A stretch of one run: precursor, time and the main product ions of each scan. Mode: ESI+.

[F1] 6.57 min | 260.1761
ProductMz;INTENSITY
175.063;100
188.071;23
186.058;22
176.073;17
147.071;14
146.061;13
172.074;11
246.212;11
258.115;11
158.069;11
130.069;10

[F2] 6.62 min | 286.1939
ProductMz;INTENSITY
175.063;100
186.058;71
198.091;50
159.062;43
188.073;40
284.286;36
284.050;36
146.060;30
204.105;28
162.052;27
201.080;24
172.186;23
173.074;22
174.056;22
216.097;20
184.069;19
147.074;18
183.068;17
163.068;17
202.095;15

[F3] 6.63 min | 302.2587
ProductMz;INTENSITY
300.225;100
286.215;79
230.159;36
287.218;36
158.060;34
91.055;33
150.171;31
174.124;26
177.046;25
231.156;23
270.182;22
159.072;21
174.048;20
272.198;18
183.068;17
175.067;16

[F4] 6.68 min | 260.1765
ProductMz;INTENSITY
175.063;100
159.070;39
146.065;29
188.068;29
147.066;26
186.062;23
172.070;17
162.044;16
154.063;14
190.077;14
258.135;14
174.065;13
199.092;13
200.110;12
243.161;11
246.132;10
148.063;9
176.056;9

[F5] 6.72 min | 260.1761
ProductMz;INTENSITY
175.063;100
159.071;41
176.071;18
117.051;13
188.069;13
186.048;12
147.053;11
205.202;11
148.071;11
162.053;11
160.071;10
212.116;10
190.104;9

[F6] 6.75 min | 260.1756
ProductMz;INTENSITY
175.068;100
162.053;38
258.189;27
159.075;24
226.165;18
146.056;15
172.070;15
244.177;14
188.067;12
200.075;11
147.071;10
186.086;8

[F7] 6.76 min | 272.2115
ProductMz;INTENSITY
270.187;100
159.067;48
172.074;43
184.078;42
185.082;21
173.083;16
202.081;9
200.111;8
170.095;5

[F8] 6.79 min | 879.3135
ProductMz;INTENSITY
471.109;100
473.106;40
172.117;21
472.108;16
474.107;8
286.039;5
116.055;4

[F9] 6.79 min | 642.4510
ProductMz;INTENSITY
265.188;100
528.981;100
533.021;95
173.116;78
271.180;73
564.388;70
314.216;63
328.314;60
601.411;55
640.432;55
437.392;50
471.106;50
289.210;48
311.308;48
506.315;48
565.335;43

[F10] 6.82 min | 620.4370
ProductMz;INTENSITY
618.507;100
617.503;97
311.240;92
618.403;92
487.319;90
289.155;85
341.285;79
339.280;72
540.403;72
368.133;69
488.206;69
419.214;64
200.100;62
445.185;62
228.961;59
258.145;59
543.274;56
554.857;56
326.180;54
339.124;51
269.011;49
421.344;49

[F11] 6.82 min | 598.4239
ProductMz;INTENSITY
596.291;100
497.272;8
313.275;5
307.182;3
133.089;3
339.295;3

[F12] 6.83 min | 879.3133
ProductMz;INTENSITY
471.104;100
473.102;45
472.109;23
172.117;20
116.055;11
474.105;8
286.040;7
475.096;5

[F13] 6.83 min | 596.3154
ProductMz;INTENSITY
497.283;100
204.115;75
380.291;63
288.191;55
140.008;52
406.316;50
133.089;48
164.896;45
175.059;45
223.211;43
309.120;43
348.194;43
498.271;43
158.967;42
208.059;42
287.185;42
311.243;40
177.123;38
286.193;37
138.001;35
383.205;35
499.396;35
313.278;33
310.116;32
482.224;32
314.276;28
441.205;25

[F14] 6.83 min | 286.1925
ProductMz;INTENSITY
175.064;100
186.056;72
159.073;25
188.070;24
201.076;22
202.086;20
172.078;17
171.101;15
184.078;15
199.072;14
224.107;14
284.313;14
242.168;13
132.039;12
189.080;12
217.101;12
146.060;11
148.086;11
176.013;11
198.091;11
131.074;10
284.190;10
185.977;9
211.095;9

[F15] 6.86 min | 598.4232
ProductMz;INTENSITY
596.292;100
497.283;6
265.250;5
422.064;4
441.306;4
486.390;4
231.117;4
257.255;4
259.920;4
489.121;4
379.197;4
144.079;4
313.267;4
303.129;3
498.320;3
546.808;3
408.348;3

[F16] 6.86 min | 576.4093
ProductMz;INTENSITY
487.204;100
538.311;96
445.201;93
347.172;92
537.302;83
116.014;63
260.146;63
484.116;57
543.268;47
371.153;45
387.146;45
361.158;43
291.109;42
459.295;41
545.259;39
177.114;38
299.075;37
341.094;37
546.257;37
573.348;37
403.246;33
136.083;32
147.118;32
172.103;32
242.991;32
283.267;32
318.142;32
375.199;32

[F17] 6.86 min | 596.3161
ProductMz;INTENSITY
497.278;100
339.276;30
445.238;30
441.212;28
348.170;27
97.100;26
576.428;26
536.823;24
202.960;19
286.192;19
555.473;17
344.327;16
385.141;16
256.897;15
447.110;15
525.277;15
552.412;15

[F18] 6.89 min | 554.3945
ProductMz;INTENSITY
551.387;100
498.257;79
176.149;65
295.148;60
272.178;58
392.836;56
333.183;54
233.157;52
359.199;52
197.074;50
201.013;48
552.398;48
149.135;44
280.111;42
355.284;42
330.232;33

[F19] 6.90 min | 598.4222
ProductMz;INTENSITY
596.298;100
314.272;12
265.240;8
297.144;7
102.094;6
595.369;6
341.306;6
449.297;6
279.163;5
140.008;5
390.187;5
441.210;5
499.282;5
539.308;5
179.105;5
244.176;5
261.145;5
554.302;5
292.242;4
523.424;4
144.072;4
311.195;4
578.528;4

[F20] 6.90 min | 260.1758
ProductMz;INTENSITY
147.065;100
175.062;94
146.060;53
186.060;53
258.152;36
116.053;32
162.052;28
158.061;25
159.072;25
172.074;25
176.064;22
189.076;22
188.064;21
242.158;20
200.083;19

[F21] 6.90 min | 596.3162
ProductMz;INTENSITY
339.291;100
310.217;73
265.255;57
313.296;54
329.227;54
444.352;40
552.338;37
240.247;36
442.218;36
393.000;34
333.078;33
410.232;33
497.205;33
553.117;33
155.149;31
481.274;31
272.188;28
314.205;28
314.280;28
507.276;28

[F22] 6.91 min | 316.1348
ProductMz;INTENSITY
260.059;100
314.213;44
262.060;34
175.062;27
300.228;18
197.085;15
154.019;13
214.041;11
141.020;10
167.040;9
225.091;9
300.091;9
162.055;8
261.060;8
208.133;8
301.235;7
130.076;7
226.125;7
312.185;7
155.014;7
234.044;7
288.181;7
302.087;7
135.086;6
202.089;6
245.093;6
228.097;6
243.042;6

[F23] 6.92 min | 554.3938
ProductMz;INTENSITY
384.168;100
315.230;95
231.147;90
552.879;90
551.340;87
229.165;77
551.626;77
497.405;74
552.384;74
515.349;67
205.183;64
259.161;64
123.113;62
184.088;62
539.354;62
509.347;59
513.412;59
313.787;51
334.173;51
399.281;51
302.171;38

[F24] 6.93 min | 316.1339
ProductMz;INTENSITY
260.061;100
175.061;77
314.214;41
176.065;26
154.019;20
197.080;20
186.058;20
262.055;17
300.233;16
123.085;15
303.152;14
156.016;13
145.069;12
159.068;12
232.049;12
173.100;12
221.121;12
285.073;12
93.049;11
135.112;11
170.069;11
184.062;11
223.107;10
301.080;10
188.075;9
202.090;9
213.222;9
174.053;9

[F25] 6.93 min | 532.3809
ProductMz;INTENSITY
329.242;100
258.197;94
256.143;91
434.266;82
150.125;76
222.141;76
348.148;68
489.293;65
244.137;62
311.246;62
446.074;62
285.105;59
397.241;59
273.189;56
529.431;56

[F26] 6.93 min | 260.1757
ProductMz;INTENSITY
175.062;100
188.067;42
147.066;33
176.073;24
142.067;22
146.064;18
119.073;16
252.757;16
200.850;15
159.080;15
163.060;15
129.054;13
174.066;12
186.083;10

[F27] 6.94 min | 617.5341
ProductMz;INTENSITY
329.238;100
330.240;56
313.274;16
331.208;13
584.447;13
499.383;13
305.242;12
339.296;12
361.255;12
503.423;12
507.809;12
335.242;11
123.113;9
304.052;9
614.372;9
287.187;8
387.285;8
615.389;8
97.069;8

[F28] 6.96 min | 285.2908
ProductMz;INTENSITY
186.054;100
188.071;28
175.065;26
146.063;21
202.094;18
118.074;14
184.074;13
226.125;12
228.094;11
162.058;10
198.093;10
201.085;8
174.048;8
190.085;8
159.068;7

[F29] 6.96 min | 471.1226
ProductMz;INTENSITY
172.116;100
469.372;20
116.054;18
286.035;13
378.057;13
128.142;13
429.299;11
173.110;10
204.088;8
117.058;7
122.125;7
93.073;6
249.060;6
369.357;6
368.366;6
397.321;6
273.104;6
111.081;6
427.287;5
174.124;5
287.013;5
185.161;5
430.328;5
468.349;4

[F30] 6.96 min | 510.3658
ProductMz;INTENSITY
172.111;100
226.221;100
317.206;91
140.068;77
287.207;73
467.346;68
116.053;61
460.417;61
84.078;59
324.146;55
259.160;52
449.283;52
369.198;50
471.119;50
286.042;45
489.263;45
507.392;36

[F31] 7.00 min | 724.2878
ProductMz;INTENSITY
683.234;100
685.229;42
684.233;28
667.198;19
669.206;12
686.236;10
415.104;9
361.049;7
399.081;5
359.048;5
414.266;4
493.167;4
279.115;4
333.034;3
549.216;3
613.140;3

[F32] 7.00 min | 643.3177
ProductMz;INTENSITY
288.191;100
272.230;58
488.842;56
286.171;47
229.125;45
246.161;45
319.104;45
488.327;45
298.970;44
626.489;44
255.234;40
311.116;40
544.515;40
637.916;40
629.908;38
375.174;36
270.151;35
301.134;35
511.202;35
641.486;25
641.627;24

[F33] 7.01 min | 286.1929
ProductMz;INTENSITY
186.058;100
175.061;81
188.071;33
189.076;29
159.074;26
146.063;19
284.335;18
162.058;17
120.042;15
202.087;15
184.078;13
147.063;12
174.065;11
144.049;10
183.076;10

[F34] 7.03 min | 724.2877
ProductMz;INTENSITY
683.231;100
685.233;52
684.234;29
686.233;19
667.201;16
399.081;10
669.201;8
359.050;7
361.050;6
226.958;6
668.217;4
385.094;4
335.042;4
687.232;4
549.199;4
627.166;4
629.167;3
413.279;3
683.033;3
360.049;3

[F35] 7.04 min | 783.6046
ProductMz;INTENSITY
393.299;100
413.268;53
394.301;30
414.262;7
395.308;5
301.148;4
415.296;3

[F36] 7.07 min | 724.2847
ProductMz;INTENSITY
683.228;100
685.231;27
684.229;26
399.075;9
686.225;8
667.194;7
359.040;7
669.195;7
286.181;4
417.110;4
403.106;4
400.072;4
709.223;4
279.121;4
549.230;4
333.029;4
668.194;4
241.197;3
722.337;3
381.058;3

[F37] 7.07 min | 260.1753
ProductMz;INTENSITY
175.064;100
159.069;71
258.153;39
172.077;30
188.069;25
147.062;24
173.086;19
160.044;18
187.117;16
200.100;16
158.060;13
201.075;13
176.083;12
186.068;12
189.075;11
162.060;10

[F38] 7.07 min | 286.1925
ProductMz;INTENSITY
186.054;100
175.062;68
174.056;40
162.060;38
198.087;34
159.069;24
146.060;20
158.076;15
176.069;15
188.070;14
269.188;13
284.318;13
147.066;13
201.066;13
213.108;13
185.076;12
189.075;11
172.086;10
215.095;10
273.124;9
160.070;9
212.105;9

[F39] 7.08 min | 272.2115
ProductMz;INTENSITY
184.077;100
270.188;72
185.084;36
159.069;33
186.089;29
172.077;27
168.081;15
173.085;11
188.097;9
145.045;9
158.060;7
160.070;7
187.091;7
214.143;7
201.111;6

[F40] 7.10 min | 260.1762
ProductMz;INTENSITY
175.062;100
147.063;43
176.065;36
162.052;27
188.065;27
159.072;25
186.072;17
167.073;15
258.181;13
187.069;12
200.110;12
189.076;11
242.148;11
202.080;9
174.060;9
158.060;8

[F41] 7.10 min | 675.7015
ProductMz;INTENSITY
338.342;100
321.315;25
339.345;18
303.306;13
304.312;6
247.246;5
83.088;5
322.323;5
240.234;5
97.097;4
139.112;4
254.251;4
223.201;4
268.265;3
212.206;3
149.134;3
265.250;3
167.147;3

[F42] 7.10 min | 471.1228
ProductMz;INTENSITY
172.115;100
116.054;41
286.036;13
428.309;10
288.035;9
164.112;9
128.142;8
471.124;8
429.331;7
136.076;7
300.195;6
252.057;5
285.018;5
370.387;5
311.285;5
314.227;5
368.347;5
427.288;5
446.329;4
453.413;4
455.356;4
400.172;4
412.287;4

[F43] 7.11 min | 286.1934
ProductMz;INTENSITY
186.060;100
175.063;53
159.066;40
198.086;31
188.070;22
147.071;16
200.077;16
189.076;14
183.068;14
174.062;12
211.095;12
203.091;11
129.068;11
146.057;10
158.060;9
185.083;9
284.330;9
162.060;8
177.063;8
254.166;8
184.074;8
270.151;7
172.072;7

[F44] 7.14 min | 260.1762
ProductMz;INTENSITY
175.066;100
176.065;23
258.181;21
159.076;18
186.090;17
188.079;17
146.066;17
147.070;17
173.084;15
158.057;11
232.125;11
184.080;11
172.071;10
189.077;9
130.069;8
160.063;7
162.057;7
202.086;7
174.050;6

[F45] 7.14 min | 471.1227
ProductMz;INTENSITY
172.118;100
116.058;13
286.030;12
368.349;9
431.337;7
469.384;6
328.333;6
365.280;6
173.109;6
369.213;6
226.948;5
468.451;5
207.179;5
286.227;5
447.322;5
170.103;5
158.961;4
254.779;4
190.166;4
204.153;4
451.356;4
150.056;4
284.031;4
288.042;4
357.271;4
200.120;4
427.298;4

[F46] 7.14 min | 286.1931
ProductMz;INTENSITY
186.057;100
159.065;39
175.066;37
188.074;22
198.090;20
158.062;19
184.077;14
146.065;10
187.067;10
147.064;9
200.081;9
174.054;8
214.126;8
154.976;8
183.067;7
189.081;7
202.089;7
156.081;7
229.108;7
167.074;6
230.122;6
201.077;6
119.081;5
270.185;5
173.092;4
245.184;4
284.188;3

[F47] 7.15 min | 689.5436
ProductMz;INTENSITY
260.176;100
272.194;60
175.065;46
429.312;45
378.246;44
201.077;40
288.196;40
273.211;36
545.323;36
304.298;34
482.340;34
244.200;33
231.171;31
272.958;31
99.084;28
265.979;27
186.092;26
271.202;26
286.206;23
349.244;23
258.147;22

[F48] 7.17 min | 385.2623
ProductMz;INTENSITY
273.125;100
160.998;57
102.014;19
274.127;10
118.976;8
275.122;6
161.999;4
162.994;3

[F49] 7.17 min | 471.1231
ProductMz;INTENSITY
172.119;100
116.054;39
427.337;15
469.393;15
124.121;11
208.080;11
430.327;10
452.374;9
286.044;8
468.426;8
173.127;7
118.054;7
182.045;7
288.996;7
400.317;7
269.024;6
128.144;6
193.123;6
311.300;6
86.101;5
287.038;5
312.301;5
429.334;5
468.312;5
316.200;5
428.354;4

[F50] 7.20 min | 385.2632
ProductMz;INTENSITY
273.125;100
160.998;60
102.014;23
118.976;12
275.123;10
274.125;9

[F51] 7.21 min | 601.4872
ProductMz;INTENSITY
288.193;100
190.087;90
598.403;90
329.242;82
461.133;75
599.398;73
535.392;71
469.272;65
226.952;63
276.166;63
438.891;59
233.111;57
583.420;55
212.163;53
158.966;49
459.464;47
260.159;45
470.101;45
325.240;43
562.381;41
597.514;39
598.924;35

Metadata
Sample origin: Pseudomonas aeruginosa
Acquired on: microTOF LC
Preparation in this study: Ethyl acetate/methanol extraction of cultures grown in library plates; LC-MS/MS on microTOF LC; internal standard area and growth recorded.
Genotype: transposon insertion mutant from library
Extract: ethyl acetate/methanol
Strain: PA14
Study: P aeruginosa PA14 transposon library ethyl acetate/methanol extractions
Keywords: proteomics
MassIVE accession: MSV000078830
